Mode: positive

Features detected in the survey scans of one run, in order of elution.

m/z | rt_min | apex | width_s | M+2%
235.180 | 0.17 | 1.9e5 | 13 | -
378.035 | 0.17 | 6.5e4 | 12 | -
810.417 | 0.36 | 9.3e5 | 7 | -
376.038 | 0.36 | 1.4e5 | 15 | -
810.399 | 0.36 | 1.2e5 | 13 | -
378.035 | 0.36 | 1.2e5 | 13 | -
810.375 | 0.36 | 1.2e5 | 7 | -
309.004 | 0.36 | 1.1e5 | 13 | -
540.613 | 0.36 | 9.8e4 | 7 | -
818.415 | 0.36 | 9.3e4 | 7 | -
308.003 | 0.36 | 8.5e4 | 7 | -
267.951 | 0.36 | 8.2e4 | 7 | -
609.269 | 0.49 | 6.2e4 | 19 | -
235.180 | 0.64 | 1.7e5 | 41 | -
378.035 | 0.64 | 6.2e4 | 36 | -
308.002 | 1.02 | 2.3e5 | 7 | -
308.001 | 1.21 | 5.6e5 | 14 | -
235.180 | 1.28 | 3.0e5 | 16 | -
311.995 | 1.28 | 1.8e5 | 12 | 11
376.038 | 1.28 | 1.3e5 | 21 | -
609.293 | 1.28 | 1.3e5 | 20 | -
811.922 | 1.28 | 1.1e5 | 7 | -
378.035 | 1.28 | 1.1e5 | 16 | -
311.001 | 1.28 | 1.0e5 | 16 | -
1101.670 | 1.28 | 7.8e4 | 21 | -
265.954 | 1.28 | 7.1e4 | 18 | -
810.437 | 1.28 | 6.7e4 | 13 | -
540.612 | 1.28 | 6.7e4 | 5 | -
267.951 | 1.28 | 6.4e4 | 20 | -
308.003 | 1.42 | 7.8e4 | 19 | -
609.281 | 1.53 | 2.0e6 | 11 | 6
810.418 | 1.53 | 8.9e5 | 11 | -
308.001 | 1.53 | 8.0e5 | 11 | 16
609.271 | 1.53 | 3.8e5 | 11 | 4
235.181 | 1.53 | 3.5e5 | 7 | -
810.400 | 1.53 | 1.7e5 | 9 | -
311.002 | 1.53 | 8.7e4 | 9 | -
304.642 | 1.53 | 7.2e4 | 17 | -
818.416 | 1.53 | 6.8e4 | 11 | -
1101.699 | 1.56 | 3.7e5 | 18 | 22
609.257 | 1.56 | 2.6e5 | 11 | 4
810.373 | 1.56 | 1.9e5 | 11 | -
307.998 | 1.56 | 1.6e5 | 11 | 79
376.038 | 1.56 | 1.5e5 | 18 | 65
540.613 | 1.56 | 1.1e5 | 7 | -
307.994 | 1.56 | 1.1e5 | 11 | 86
265.954 | 1.56 | 7.2e4 | 9 | -
625.277 | 1.56 | 6.6e4 | 11 | -
235.180 | 1.60 | 3.1e5 | 11 | -
311.994 | 1.60 | 2.2e5 | 11 | -
309.997 | 1.71 | 7.2e5 | 18 | -
235.180 | 1.71 | 3.4e5 | 10 | -
311.995 | 1.71 | 2.2e5 | 7 | -
309.005 | 1.71 | 1.3e5 | 10 | -
378.036 | 1.71 | 1.2e5 | 7 | -
810.438 | 1.71 | 8.3e4 | 7 | -
1361.269 | 1.71 | 8.2e4 | 7 | -
267.951 | 1.71 | 8.1e4 | 16 | -
304.641 | 1.71 | 7.7e4 | 16 | -
540.948 | 1.71 | 7.6e4 | 7 | -
609.238 | 1.71 | 6.8e4 | 7 | -
1361.766 | 1.71 | 6.2e4 | 18 | -
609.280 | 1.99 | 1.7e6 | 9 | 6
810.416 | 1.99 | 7.3e5 | 9 | -
308.000 | 1.99 | 7.1e5 | 9 | 82
235.180 | 1.99 | 2.7e5 | 15 | -
1102.701 | 1.99 | 2.0e5 | 9 | -
311.995 | 1.99 | 1.9e5 | 9 | -
810.373 | 1.99 | 1.4e5 | 8 | -
307.998 | 1.99 | 1.3e5 | 8 | -
810.399 | 1.99 | 1.1e5 | 9 | -
309.004 | 1.99 | 1.0e5 | 8 | 94
378.035 | 1.99 | 9.4e4 | 9 | -
818.413 | 1.99 | 7.7e4 | 9 | -
309.991 | 1.99 | 7.0e4 | 9 | 38
265.954 | 1.99 | 6.8e4 | 8 | -
267.951 | 1.99 | 6.5e4 | 9 | -
540.612 | 1.99 | 6.2e4 | 6 | -
235.179 | 1.99 | 6.1e4 | 15 | -
235.180 | 2.18 | 1.5e5 | 10 | -
235.180 | 2.34 | 2.0e5 | 13 | -
378.035 | 2.34 | 7.4e4 | 18 | -
235.180 | 2.50 | 2.4e5 | 9 | -
378.035 | 2.50 | 8.6e4 | 5 | -
311.001 | 2.50 | 7.3e4 | 11 | -
311.995 | 2.62 | 2.3e5 | 9 | -
267.950 | 2.62 | 8.6e4 | 8 | -
810.877 | 2.65 | 1.3e5 | 11 | -
810.901 | 2.65 | 1.3e5 | 12 | -
307.998 | 2.65 | 1.1e5 | 7 | -
609.269 | 2.65 | 9.0e4 | 43 | 16
307.995 | 2.65 | 8.3e4 | 12 | 101
810.940 | 2.65 | 8.1e4 | 12 | -
609.293 | 2.71 | 2.1e5 | 14 | -
376.038 | 2.71 | 1.8e5 | 11 | -
378.035 | 2.71 | 1.8e5 | 14 | 28
309.004 | 2.71 | 1.8e5 | 12 | -
540.613 | 2.71 | 1.7e5 | 11 | -
1361.267 | 2.71 | 9.4e4 | 12 | -
609.238 | 2.71 | 9.3e4 | 11 | -
